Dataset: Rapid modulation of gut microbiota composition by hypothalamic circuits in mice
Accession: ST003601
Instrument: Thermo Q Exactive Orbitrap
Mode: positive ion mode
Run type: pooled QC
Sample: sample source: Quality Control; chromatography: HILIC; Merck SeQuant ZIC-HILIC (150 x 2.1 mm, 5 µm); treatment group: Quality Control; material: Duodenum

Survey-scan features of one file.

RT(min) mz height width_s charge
7.14 211.1076 2.9e4 49 -
7.20 148.0426 9.5e5 59 1
7.20 84.0578 9.4e5 23 -
7.20 174.1237 6.4e5 13 -
7.20 99.0804 5.9e5 13 -
7.20 162.0582 5.1e5 20 -
7.20 358.2220 4.0e5 13 -
7.20 152.0497 3.9e5 33 -
7.20 346.2220 3.1e5 13 -
7.20 152.1069 2.1e5 20 -
7.20 455.3225 1.9e5 29 -
7.20 113.0345 1.7e5 33 -
7.20 182.1540 1.6e5 39 -
7.20 174.1124 1.2e5 20 -
7.20 167.1179 1.2e5 16 -
7.20 62.0432 1.1e5 10 -
7.20 166.0653 6.1e4 26 -
7.20 167.1542 4.8e4 13 -
7.20 112.0870 3.4e4 42 -
7.20 520.3321 3.4e4 46 -
7.20 138.0662 3.3e4 26 -
7.25 146.0923 8.1e5 16 -
7.25 61.0287 1.8e5 127 -
7.25 202.1438 1.3e5 16 -
7.25 800.5792 9.6e4 23 -
7.25 233.1283 9.5e4 16 -
7.25 377.2279 7.9e4 20 -
7.25 91.0584 4.0e4 23 -
7.31 342.2382 1.0e6 16 1
7.31 497.1334 1.0e6 13 1
7.31 130.1226 7.6e5 16 -
7.31 812.5432 6.7e5 13 1
7.31 350.1011 5.1e5 13 -
7.31 514.1599 4.9e5 13 -
7.31 186.1488 4.7e5 13 -
7.31 70.0652 3.4e5 33 -
7.31 429.3069 1.3e5 26 -
7.31 840.5728 1.1e5 13 -
7.31 838.5547 1.0e5 10 -
7.31 167.0927 3.8e4 36 -
7.31 209.1384 3.6e4 20 -
7.36 60.0447 1.1e6 72 -
7.36 104.0705 6.9e5 16 -
7.36 203.1389 5.1e5 26 -
7.36 441.3068 4.1e5 13 1
7.36 130.0499 3.7e5 105 -
7.36 102.0549 2.9e5 118 -
7.36 158.0964 2.9e5 13 -
7.36 85.0841 2.6e5 118 -
7.36 247.1649 2.0e5 10 -
7.36 291.0695 1.6e5 13 -
7.36 145.1335 1.5e5 75 -
7.36 150.0583 1.1e5 85 -
7.36 83.0512 1.1e5 29 -
7.36 202.0897 1.1e5 39 -
7.36 369.3511 9.0e4 75 -
7.36 165.1022 9.0e4 75 -
7.36 212.1492 8.4e4 75 -
7.36 122.0844 8.0e4 85 -
7.36 306.2788 7.3e4 82 -
7.36 134.0811 7.1e4 72 -
7.36 131.1178 6.5e4 72 -
7.36 109.0716 6.1e4 68 -
7.36 227.1752 6.1e4 65 -
7.36 239.1487 5.9e4 68 -
7.36 170.0924 5.7e4 42 -
7.36 110.5216 5.5e4 29 -
7.36 280.2632 4.7e4 75 -
7.36 300.2893 4.4e4 39 -
7.36 140.0706 4.4e4 65 -
7.36 780.5533 3.1e4 29 -
7.42 330.2382 1.2e6 20 1
7.42 344.2063 9.2e5 13 1
7.42 67.0418 4.1e5 212 -
7.42 230.1385 1.6e5 26 -
7.42 475.2919 1.5e5 26 -
7.42 83.0797 1.4e5 36 -
7.42 786.5264 8.3e4 16 -
7.42 269.1071 7.8e4 59 -
7.42 377.3239 6.3e4 105 -
7.42 128.1434 3.9e4 33 -
7.42 355.2837 3.8e4 98 -
7.42 72.0445 3.5e4 154 -
7.42 224.1280 3.5e4 26 -
7.47 378.2382 4.7e5 13 -
7.47 118.1226 3.8e5 16 -
7.47 112.0505 3.7e5 29 -
7.47 505.1926 2.4e5 13 -
7.47 174.1488 1.5e5 23 -
7.47 210.1123 1.4e5 16 -
7.47 228.1957 7.8e4 68 -
7.47 87.6149 4.9e4 13 -
7.47 166.0974 3.8e4 68 -
7.53 222.0970 8.8e5 10 -
7.53 204.0866 5.8e5 10 -
7.53 316.2842 3.4e5 10 -
7.53 302.1959 2.6e5 13 -
7.53 235.1109 2.5e5 10 -
7.53 126.0549 1.4e5 42 -
7.53 144.0655 1.4e5 105 -
